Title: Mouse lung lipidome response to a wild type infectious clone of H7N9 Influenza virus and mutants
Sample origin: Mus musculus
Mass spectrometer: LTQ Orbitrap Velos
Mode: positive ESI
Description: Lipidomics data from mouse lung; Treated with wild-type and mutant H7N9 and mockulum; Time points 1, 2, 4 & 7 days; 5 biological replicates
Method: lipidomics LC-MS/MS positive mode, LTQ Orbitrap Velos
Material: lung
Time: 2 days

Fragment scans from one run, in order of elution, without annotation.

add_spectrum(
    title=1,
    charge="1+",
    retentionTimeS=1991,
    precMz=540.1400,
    mz=[224.081, 281.121, 283.009, 299.098, 300.042, 355.388, 459.410, 477.451, 480.502, 482.427, 494.595, 495.427, 505.192, 507.295, 508.117, 521.554, 522.577, 523.237],
    i=[2, 3, 4, 4, 3, 2, 5, 19, 3, 3, 5, 15, 3, 10, 3, 7, 26, 100]
)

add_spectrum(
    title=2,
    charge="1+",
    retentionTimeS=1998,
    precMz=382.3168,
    mz=[103.055, 175.137, 242.202, 283.069, 322.324, 323.233, 336.307, 337.337, 339.076, 340.196, 363.358, 364.211, 365.229],
    i=[100, 51, 2, 2, 5, 3, 10, 21, 2, 2, 3, 23, 11]
)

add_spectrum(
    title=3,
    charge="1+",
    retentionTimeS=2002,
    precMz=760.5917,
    mz=[183.988, 184.901, 281.012, 282.110, 283.078, 341.075, 355.165, 430.221, 431.157, 503.165, 504.236, 505.131, 506.261, 575.527, 619.643, 642.617, 662.507, 742.521, 743.602],
    i=[100, 4, 12, 6, 4, 2, 2, 3, 7, 5, 6, 12, 2, 35, 3, 3, 2, 10, 4]
)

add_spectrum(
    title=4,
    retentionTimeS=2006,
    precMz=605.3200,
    mz=[137.167, 225.059, 265.256, 266.185, 267.275, 269.134, 279.140, 281.151, 315.155, 321.306, 335.211, 337.212, 399.186, 400.196, 475.556, 517.412, 531.679, 545.496, 547.502, 569.319, 586.781, 587.568],
    i=[3, 17, 43, 3, 11, 14, 10, 4, 7, 6, 12, 13, 100, 14, 3, 4, 10, 3, 3, 4, 5, 17]
)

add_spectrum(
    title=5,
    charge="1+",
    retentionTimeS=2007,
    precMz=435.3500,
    mz=[225.011, 239.136, 253.069, 267.134, 281.101, 295.186, 309.167, 319.209, 320.993, 321.969, 323.061, 324.871, 337.232, 351.224, 365.333, 375.419, 377.254, 379.254, 393.308, 399.254, 417.379, 435.356],
    i=[6, 6, 6, 15, 26, 47, 54, 6, 13, 6, 100, 16, 59, 56, 53, 6, 6, 49, 7, 8, 64, 9]
)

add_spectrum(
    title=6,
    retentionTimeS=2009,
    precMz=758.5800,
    mz=[184.010, 221.076, 281.009, 282.039, 340.961, 341.875, 355.067, 395.288, 415.115, 429.036, 430.152, 502.528, 503.199, 504.210, 573.593, 575.565, 617.574, 671.495, 699.497, 740.638, 741.460],
    i=[100, 2, 39, 8, 8, 2, 6, 2, 6, 22, 6, 3, 41, 13, 6, 2, 7, 3, 14, 10, 4]
)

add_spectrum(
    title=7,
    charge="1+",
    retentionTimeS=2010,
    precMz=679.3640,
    mz=[213.214, 313.248, 328.372, 367.263, 393.383, 455.552, 493.595, 494.587, 524.702, 565.165, 585.477, 606.380, 619.852, 620.892, 621.527, 622.463, 633.483, 634.588, 642.582, 643.700, 661.511, 662.609],
    i=[36, 47, 36, 26, 40, 33, 24, 27, 28, 25, 31, 97, 40, 35, 86, 68, 68, 37, 29, 26, 100, 50]
)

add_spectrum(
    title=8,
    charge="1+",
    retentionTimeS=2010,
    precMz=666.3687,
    mz=[215.143, 223.052, 271.206, 279.115, 335.177, 433.154, 453.123, 509.185, 565.248, 621.311],
    i=[3, 4, 7, 9, 10, 7, 9, 41, 12, 100]
)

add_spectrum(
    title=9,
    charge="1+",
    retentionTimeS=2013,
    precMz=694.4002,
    mz=[106.963, 136.883, 184.073, 338.831, 350.758, 380.783, 389.683, 461.471, 509.180, 621.304],
    i=[4, 4, 100, 4, 4, 4, 4, 5, 11, 18]
)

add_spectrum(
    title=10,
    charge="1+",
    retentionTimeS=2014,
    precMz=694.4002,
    mz=[184.117, 336.301, 477.338, 489.486, 509.481, 551.546, 605.767, 607.512, 613.559, 621.396, 622.494, 631.532, 635.084, 636.677, 637.971, 648.678, 649.506, 658.404, 675.705, 676.614, 677.584, 682.814],
    i=[40, 11, 7, 8, 29, 47, 7, 6, 15, 100, 18, 35, 9, 7, 15, 10, 32, 8, 15, 49, 17, 7]
)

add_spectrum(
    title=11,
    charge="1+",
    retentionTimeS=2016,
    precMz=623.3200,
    mz=[147.117, 148.120, 189.164, 190.167, 223.052, 239.047, 240.050, 244.998, 246.001, 279.114, 295.109, 296.113, 321.029, 322.032, 377.091, 378.095, 379.096, 433.154, 434.158, 435.160, 566.251, 623.317],
    i=[9, 5, 2, 2, 2, 2, 1, 7, 2, 1, 3, 2, 3, 2, 5, 6, 2, 25, 43, 19, 2, 100]
)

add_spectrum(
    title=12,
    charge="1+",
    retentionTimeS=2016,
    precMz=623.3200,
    mz=[279.090, 296.093, 321.012, 351.256, 352.233, 377.073, 378.085, 433.187, 434.180, 435.169, 454.144, 509.245, 510.231, 511.237, 566.297, 567.302],
    i=[5, 5, 5, 5, 7, 11, 10, 61, 100, 30, 7, 5, 17, 8, 22, 18]
)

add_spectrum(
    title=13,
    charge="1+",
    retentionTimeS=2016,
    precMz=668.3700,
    mz=[223.052, 271.206, 273.214, 279.115, 280.116, 281.119, 335.176, 336.180, 337.185, 434.157, 435.159, 454.128, 455.129, 510.188, 511.191, 566.247, 567.254, 622.315, 623.317],
    i=[2, 3, 2, 4, 4, 2, 3, 5, 3, 2, 4, 3, 4, 14, 27, 3, 10, 10, 100]
)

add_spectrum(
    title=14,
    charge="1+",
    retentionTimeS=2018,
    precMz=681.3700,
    mz=[322.061, 417.444, 507.523, 551.345, 583.562, 599.456, 605.633, 617.437, 621.278, 622.298, 623.158, 624.135, 625.183, 626.716, 628.340, 635.587, 636.452, 639.366, 646.352, 653.613, 662.636, 663.533],
    i=[8, 5, 5, 6, 10, 10, 7, 15, 59, 100, 10, 8, 5, 12, 5, 12, 14, 9, 5, 8, 8, 39]
)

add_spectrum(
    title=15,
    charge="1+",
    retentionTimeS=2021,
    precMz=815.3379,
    mz=[116.968, 125.000, 134.979, 184.073, 185.076, 195.036, 207.998],
    i=[75, 4, 3, 99, 6, 100, 3]
)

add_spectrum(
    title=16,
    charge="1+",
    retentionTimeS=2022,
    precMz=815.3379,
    mz=[184.009, 194.923, 628.541, 629.604, 630.588, 631.525, 673.577, 674.606, 796.603, 797.628],
    i=[19, 100, 5, 47, 77, 2, 4, 4, 9, 7]
)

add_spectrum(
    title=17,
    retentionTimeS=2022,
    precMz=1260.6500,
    mz=[299.241, 351.118, 627.453, 703.356, 754.763, 774.441, 906.546, 908.301, 950.564, 986.341, 1004.880, 1032.520, 1036.415, 1046.925, 1053.669, 1118.665, 1173.589, 1175.690, 1179.596, 1202.010, 1242.999, 1243.839],
    i=[3, 5, 9, 3, 3, 18, 10, 7, 100, 7, 7, 16, 7, 11, 12, 9, 2, 22, 3, 9, 14, 6]
)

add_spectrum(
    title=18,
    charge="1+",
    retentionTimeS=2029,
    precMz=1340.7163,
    mz=[281.003, 543.498, 590.639, 659.311, 719.399, 720.446, 884.932, 887.819, 973.833, 996.061, 1033.181, 1035.483, 1056.994, 1151.340, 1155.788, 1161.702, 1227.911, 1253.792, 1254.594, 1256.163, 1297.494, 1322.094],
    i=[7, 4, 7, 7, 100, 82, 5, 10, 6, 9, 4, 4, 7, 10, 8, 8, 11, 3, 8, 20, 27, 9]
)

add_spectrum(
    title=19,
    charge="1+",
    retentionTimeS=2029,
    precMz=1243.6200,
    mz=[423.209, 480.418, 510.337, 565.648, 621.419, 622.395, 623.428, 638.267, 666.269, 695.483, 793.713, 865.739, 906.323, 952.625, 992.946, 1019.473, 1158.255, 1159.031, 1183.320, 1185.354, 1208.047, 1225.542],
    i=[10, 9, 11, 5, 65, 100, 64, 6, 11, 9, 7, 17, 7, 11, 6, 5, 7, 6, 18, 8, 12, 19]
)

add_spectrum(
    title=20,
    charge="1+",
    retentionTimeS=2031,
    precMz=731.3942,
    mz=[184.004, 185.110, 353.231, 392.443, 393.343, 445.295, 481.419, 546.515, 590.607, 621.449, 633.637, 644.639, 645.880, 646.609, 655.288, 671.582, 672.907, 686.638, 696.170, 699.599, 713.397, 714.476],
    i=[100, 10, 5, 7, 7, 5, 26, 6, 23, 7, 24, 5, 5, 5, 5, 8, 7, 9, 5, 10, 24, 13]
)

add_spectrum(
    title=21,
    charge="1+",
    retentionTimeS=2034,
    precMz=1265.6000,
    mz=[643.314, 644.295, 645.278, 645.884],
    i=[62, 100, 60, 3]
)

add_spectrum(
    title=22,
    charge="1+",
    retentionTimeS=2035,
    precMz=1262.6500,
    mz=[355.343, 489.491, 812.734, 900.870, 951.381, 952.067, 1128.473, 1177.697, 1184.648, 1186.575, 1232.678],
    i=[9, 5, 10, 18, 23, 100, 7, 11, 5, 9, 13]
)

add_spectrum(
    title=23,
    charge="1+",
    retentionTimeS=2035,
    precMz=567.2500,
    mz=[159.081, 215.143, 216.146, 217.149, 223.052, 224.055, 225.058, 271.206, 272.209, 273.213, 279.115, 280.118, 281.120, 336.179, 337.183, 378.096, 379.095, 454.129, 455.128, 510.189, 511.192, 567.253],
    i=[11, 15, 20, 10, 25, 25, 9, 19, 20, 22, 18, 23, 15, 9, 12, 10, 16, 14, 30, 14, 65, 100]
)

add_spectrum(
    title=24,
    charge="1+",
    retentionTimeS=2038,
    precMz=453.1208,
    mz=[141.070, 143.086, 147.021, 159.081, 175.016, 205.042, 211.052, 223.052, 239.047, 241.063, 279.115, 297.126, 397.061, 453.123],
    i=[3, 5, 3, 8, 6, 4, 2, 100, 2, 28, 8, 6, 35, 30]
)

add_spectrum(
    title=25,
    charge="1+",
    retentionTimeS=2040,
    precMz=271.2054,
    mz=[121.115, 159.040, 173.147, 197.081, 211.075, 213.119, 215.056, 229.113, 253.187, 254.210],
    i=[5, 42, 2, 2, 2, 7, 100, 4, 11, 2]
)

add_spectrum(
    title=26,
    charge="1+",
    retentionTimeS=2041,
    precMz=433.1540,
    mz=[215.165, 223.029, 245.011, 279.093, 321.019, 323.015, 335.167, 377.125],
    i=[7, 6, 10, 20, 30, 4, 3, 100]
)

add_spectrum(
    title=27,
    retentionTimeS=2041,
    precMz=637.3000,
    mz=[393.087, 525.180, 581.243, 637.306],
    i=[6, 24, 100, 47]
)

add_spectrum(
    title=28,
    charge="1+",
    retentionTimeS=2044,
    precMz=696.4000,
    mz=[195.084, 463.270, 511.494, 553.431, 572.612, 575.323, 598.607, 605.815, 615.609, 621.414, 622.386, 623.381, 625.296, 633.601, 636.444, 637.434, 638.515, 651.371, 654.446, 668.553, 678.446, 679.561],
    i=[7, 6, 53, 11, 14, 7, 17, 7, 9, 100, 15, 30, 5, 17, 15, 8, 5, 32, 6, 6, 46, 18]
)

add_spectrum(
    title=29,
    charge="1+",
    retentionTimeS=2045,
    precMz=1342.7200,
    mz=[706.356, 719.714, 720.430, 721.384, 722.594, 865.603, 872.636, 946.471, 988.362, 1012.520, 1035.874, 1058.236, 1202.291, 1212.641, 1222.811, 1224.327, 1243.211, 1254.781, 1256.045, 1257.751, 1268.817, 1325.045],
    i=[22, 18, 14, 100, 63, 19, 16, 17, 14, 24, 22, 30, 18, 18, 26, 22, 16, 48, 16, 32, 17, 65]
)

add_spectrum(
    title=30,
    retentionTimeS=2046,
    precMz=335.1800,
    mz=[193.000, 205.091, 213.147, 215.130, 223.024, 243.157, 243.922, 249.122, 253.263, 271.190, 277.121, 279.113, 279.962, 281.212, 305.269, 317.298, 335.178],
    i=[3, 4, 7, 9, 20, 39, 2, 2, 2, 36, 9, 100, 3, 8, 3, 3, 9]
)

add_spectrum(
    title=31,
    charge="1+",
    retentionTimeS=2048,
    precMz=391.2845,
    mz=[113.083, 149.003, 166.996, 261.044, 279.116, 279.734, 289.164, 373.398],
    i=[38, 100, 21, 24, 87, 5, 2, 7]
)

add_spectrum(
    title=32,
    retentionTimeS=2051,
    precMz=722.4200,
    mz=[100.112, 101.115, 102.119, 184.073, 185.077, 623.315],
    i=[100, 28, 3, 21, 2, 5]
)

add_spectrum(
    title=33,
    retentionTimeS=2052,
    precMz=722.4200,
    mz=[184.062, 185.055, 364.368, 386.238, 463.254, 468.392, 478.445, 496.387, 537.527, 581.652, 591.973, 621.310, 622.355, 623.310, 624.492, 641.633, 659.498, 664.906, 677.685, 687.292, 704.503, 705.563],
    i=[29, 4, 3, 3, 4, 7, 23, 76, 6, 7, 4, 10, 31, 100, 7, 3, 8, 3, 6, 4, 44, 19]
)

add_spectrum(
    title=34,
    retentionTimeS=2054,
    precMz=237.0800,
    mz=[116.968, 134.979, 152.989, 195.036, 237.083],
    i=[84, 11, 3, 100, 7]
)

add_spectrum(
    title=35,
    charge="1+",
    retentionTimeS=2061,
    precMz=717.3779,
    mz=[184.089, 397.316, 505.184, 523.831, 532.403, 537.752, 555.282, 576.427, 617.486, 619.566, 629.616, 643.629, 654.454, 656.723, 657.863, 658.583, 659.532, 672.683, 673.739, 681.820, 699.521, 700.493],
    i=[15, 10, 9, 10, 13, 10, 10, 35, 11, 66, 11, 10, 16, 9, 26, 24, 18, 18, 11, 10, 100, 33]
)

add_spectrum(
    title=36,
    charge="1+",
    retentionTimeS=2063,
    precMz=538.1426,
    mz=[104.107, 149.045, 150.043, 151.042, 167.055, 184.073, 221.084, 223.065, 281.051, 282.052, 283.048, 299.062, 300.062, 301.059, 343.016, 344.976, 346.974, 361.026, 415.038, 416.038, 417.035, 419.851],
    i=[20, 100, 12, 18, 18, 10, 11, 13, 67, 30, 75, 90, 38, 100, 13, 17, 33, 21, 14, 13, 92, 10]
)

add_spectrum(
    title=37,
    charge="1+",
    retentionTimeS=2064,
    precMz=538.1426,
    mz=[281.030, 282.074, 283.104, 475.420, 478.433, 492.654, 493.440, 504.206, 505.159, 519.452, 521.073, 521.899],
    i=[8, 4, 9, 3, 2, 3, 11, 3, 35, 3, 100, 3]
)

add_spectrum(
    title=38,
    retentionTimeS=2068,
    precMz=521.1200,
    mz=[123.089, 194.994, 207.036, 211.224, 223.042, 237.258, 281.056, 283.004, 297.069, 298.078, 299.019, 434.300, 458.381, 460.651, 461.548, 463.357, 475.281, 476.341, 489.025, 503.294, 504.330, 505.128],
    i=[3, 3, 9, 5, 41, 4, 100, 3, 41, 3, 33, 7, 4, 3, 6, 3, 16, 17, 5, 55, 10, 4]
)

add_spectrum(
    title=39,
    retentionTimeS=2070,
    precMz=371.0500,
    mz=[128.995, 147.003, 161.099, 195.015, 237.225, 241.215, 253.010, 259.169, 260.190, 269.076, 294.990, 307.200, 311.100, 313.170, 325.353, 326.332, 329.021, 330.026, 352.289, 353.114, 354.028, 355.088],
    i=[15, 14, 2, 25, 2, 12, 2, 47, 2, 3, 13, 3, 10, 3, 3, 3, 100, 3, 4, 28, 2, 25]
)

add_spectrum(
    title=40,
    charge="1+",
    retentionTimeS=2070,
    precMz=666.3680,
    mz=[215.143, 223.052, 271.206, 279.115, 335.177, 433.154, 453.123, 509.185, 565.248, 621.311],
    i=[3, 4, 7, 9, 10, 7, 10, 41, 12, 100]
)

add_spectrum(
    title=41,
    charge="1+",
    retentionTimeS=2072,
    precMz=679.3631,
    mz=[184.110, 407.338, 494.477, 497.392, 549.364, 558.397, 567.673, 591.520, 605.491, 616.213, 619.653, 621.425, 623.034, 633.611, 635.559, 643.050, 645.474, 647.645, 649.502, 660.636, 661.672, 670.455],
    i=[15, 9, 10, 9, 30, 17, 10, 12, 20, 12, 12, 23, 20, 12, 22, 15, 12, 10, 10, 16, 100, 19]
)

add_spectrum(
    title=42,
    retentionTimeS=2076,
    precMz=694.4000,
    mz=[184.072, 373.405, 418.355, 509.430, 548.474, 549.864, 551.589, 594.621, 597.484, 607.470, 613.508, 621.410, 631.611, 634.602, 636.626, 637.476, 649.550, 659.494, 664.987, 675.720, 676.591, 677.468],
    i=[91, 9, 9, 35, 10, 15, 54, 10, 12, 12, 33, 19, 38, 24, 19, 12, 39, 14, 11, 13, 100, 33]
)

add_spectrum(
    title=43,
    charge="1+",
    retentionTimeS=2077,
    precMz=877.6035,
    mz=[163.112, 184.074, 207.174, 219.174, 336.192, 346.178, 364.187, 396.213, 442.231, 470.229, 498.295, 554.359, 660.400, 716.466, 877.610],
    i=[10, 3, 3, 100, 66, 3, 28, 6, 2, 8, 9, 11, 5, 2, 3]
)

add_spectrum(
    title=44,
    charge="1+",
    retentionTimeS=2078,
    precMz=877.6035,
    mz=[219.155, 336.170, 346.111, 364.170, 396.177, 470.223, 526.315, 554.469, 558.267, 576.270, 577.320, 614.542, 631.502, 632.368, 660.534, 688.424, 720.483, 772.549, 776.479, 791.628, 832.618, 859.671],
    i=[29, 11, 5, 30, 45, 69, 12, 6, 34, 100, 4, 10, 4, 53, 11, 19, 7, 15, 8, 7, 4, 5]
)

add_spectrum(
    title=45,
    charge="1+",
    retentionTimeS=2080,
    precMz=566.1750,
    mz=[223.022, 281.117, 297.108, 299.043, 371.071, 372.095, 503.397, 506.245, 509.370, 510.233, 520.547, 521.168, 547.853, 548.468],
    i=[4, 6, 5, 5, 2, 4, 4, 3, 4, 14, 11, 100, 3, 7]
)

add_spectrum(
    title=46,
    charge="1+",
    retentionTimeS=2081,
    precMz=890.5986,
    mz=[363.289, 552.267, 553.389, 591.501, 606.226, 617.467, 683.649, 705.578, 754.504, 771.525, 803.596, 804.382, 805.830, 809.864, 817.625, 828.133, 830.507, 831.672, 832.820, 854.489, 872.601, 873.816],
    i=[16, 7, 8, 7, 34, 9, 7, 100, 13, 11, 67, 8, 9, 7, 8, 7, 9, 18, 7, 8, 32, 8]
)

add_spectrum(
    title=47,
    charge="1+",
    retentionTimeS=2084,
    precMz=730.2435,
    mz=[184.002, 206.974, 222.991, 266.970, 281.021, 297.049, 314.918, 340.979, 355.058, 371.053, 371.711, 429.068, 429.912, 445.099, 463.201, 503.167, 519.195, 589.540, 651.057, 667.077, 712.549],
    i=[5, 7, 18, 3, 12, 14, 4, 6, 42, 57, 4, 100, 3, 94, 2, 3, 8, 3, 7, 40, 3]
)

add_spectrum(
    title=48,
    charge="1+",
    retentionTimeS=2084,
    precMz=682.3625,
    mz=[393.085, 497.390, 525.180, 581.242, 637.305],
    i=[3, 2, 16, 100, 49]
)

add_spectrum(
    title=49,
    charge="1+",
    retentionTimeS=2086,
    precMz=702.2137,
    mz=[207.033, 223.068, 281.030, 297.133, 314.372, 315.122, 341.188, 355.078, 364.293, 371.069, 389.016, 429.080, 444.249, 445.113, 463.073, 519.170, 651.202, 666.074, 667.150, 683.868, 684.573, 685.559],
    i=[4, 25, 12, 11, 6, 7, 4, 18, 4, 53, 4, 62, 8, 100, 6, 14, 18, 12, 89, 5, 18, 8]
)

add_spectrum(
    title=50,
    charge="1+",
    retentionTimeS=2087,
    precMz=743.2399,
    mz=[184.036, 195.088, 363.196, 438.341, 487.325, 521.116, 548.906, 549.535, 571.538, 602.580, 644.629, 667.498, 680.801, 683.489, 684.717, 685.630, 698.257, 706.982, 707.658, 713.045, 724.702, 725.591],
    i=[36, 12, 9, 16, 13, 9, 15, 16, 12, 10, 23, 20, 10, 71, 43, 15, 100, 11, 15, 13, 57, 88]
)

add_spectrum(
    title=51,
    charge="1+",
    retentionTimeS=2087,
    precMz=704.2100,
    mz=[184.077, 223.053, 225.070, 315.040, 356.129, 357.092, 371.154, 372.162, 373.133, 429.183, 430.184, 431.144, 445.124, 446.148, 447.166, 521.133, 583.546, 653.188, 668.189, 669.206, 685.710, 686.621],
    i=[41, 8, 12, 11, 12, 13, 33, 31, 46, 30, 20, 59, 28, 13, 66, 12, 8, 8, 12, 100, 15, 26]
)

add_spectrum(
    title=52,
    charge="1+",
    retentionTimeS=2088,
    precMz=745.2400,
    mz=[167.011, 184.106, 193.097, 301.182, 360.225, 388.299, 411.361, 439.412, 539.306, 542.738, 560.475, 603.529, 604.760, 623.289, 647.522, 660.339, 683.763, 685.603, 687.674, 726.534, 727.498, 728.589],
    i=[49, 100, 22, 22, 50, 24, 21, 20, 28, 25, 24, 33, 44, 24, 98, 29, 25, 94, 38, 28, 79, 34]
)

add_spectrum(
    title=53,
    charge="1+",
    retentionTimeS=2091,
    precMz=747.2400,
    mz=[184.103, 313.300, 437.445, 463.350, 480.983, 606.687, 649.636, 659.588, 671.444, 677.565, 687.648, 688.667, 689.558, 702.506, 704.568, 717.498, 726.562, 728.727, 729.602, 730.724],
    i=[100, 2, 2, 3, 3, 11, 12, 2, 4, 2, 3, 6, 3, 4, 3, 2, 2, 7, 12, 4]
)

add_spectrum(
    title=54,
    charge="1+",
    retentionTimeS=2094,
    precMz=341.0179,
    mz=[95.077, 123.164, 171.078, 193.241, 198.184, 226.913, 249.241, 267.225, 280.174, 281.246, 285.342, 295.278, 296.160, 299.350, 303.343, 305.309, 306.363, 322.243, 323.294, 324.742, 326.087],
    i=[2, 2, 2, 3, 2, 2, 2, 2, 3, 8, 4, 6, 4, 3, 3, 27, 5, 7, 100, 38, 10]
)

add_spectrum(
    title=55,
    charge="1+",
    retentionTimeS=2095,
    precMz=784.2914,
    mz=[184.057, 185.063, 207.948, 364.319, 371.155, 421.321, 473.274, 526.246, 577.655, 599.525, 600.594, 641.292, 643.600, 673.488, 686.726, 697.521, 724.633, 725.581, 726.544, 765.641, 766.637, 767.562],
    i=[42, 6, 8, 8, 3, 14, 5, 3, 7, 100, 6, 3, 32, 4, 7, 9, 29, 24, 4, 5, 25, 8]
)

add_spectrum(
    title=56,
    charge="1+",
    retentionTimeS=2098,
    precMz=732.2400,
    mz=[184.090, 206.998, 223.058, 224.998, 281.038, 297.032, 299.104, 355.049, 356.137, 357.071, 371.130, 372.148, 373.126, 429.152, 430.094, 431.123, 445.103, 446.074, 447.118, 653.263, 668.644, 669.275],
    i=[33, 9, 12, 8, 10, 12, 7, 35, 17, 32, 40, 26, 44, 46, 41, 95, 47, 35, 100, 11, 21, 58]
)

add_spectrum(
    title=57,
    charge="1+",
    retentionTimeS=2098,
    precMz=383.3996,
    mz=[103.045, 104.139, 135.107, 147.147, 161.122, 175.151, 176.142, 189.088, 215.142, 217.212, 229.095, 247.254, 257.273, 273.333, 285.274, 301.304, 323.218, 327.244, 337.174, 338.320, 365.299, 366.224],
    i=[46, 23, 17, 21, 22, 50, 23, 38, 17, 18, 20, 42, 26, 20, 26, 25, 18, 18, 19, 79, 100, 35]
)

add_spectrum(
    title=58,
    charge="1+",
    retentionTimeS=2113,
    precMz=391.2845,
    mz=[113.097, 148.969, 166.965, 261.064, 279.128, 279.896, 373.281],
    i=[36, 100, 20, 27, 92, 2, 7]
)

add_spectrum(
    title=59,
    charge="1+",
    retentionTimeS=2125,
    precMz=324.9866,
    mz=[123.022, 137.128, 139.116, 151.086, 179.119, 219.131, 237.159, 247.131, 251.212, 261.200, 265.154, 266.117, 267.116, 268.290, 279.131, 280.147, 283.237, 289.228, 293.223, 306.202, 307.228, 308.358],
    i=[9, 8, 6, 7, 6, 7, 8, 6, 6, 6, 15, 9, 26, 10, 16, 11, 11, 31, 7, 12, 100, 12]
)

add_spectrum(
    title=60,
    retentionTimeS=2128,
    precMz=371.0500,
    mz=[116.968, 159.015, 192.897, 195.036, 268.950, 285.010, 310.997, 329.008, 353.044, 355.070, 371.055],
    i=[15, 3, 2, 100, 8, 5, 9, 12, 4, 6, 5]
)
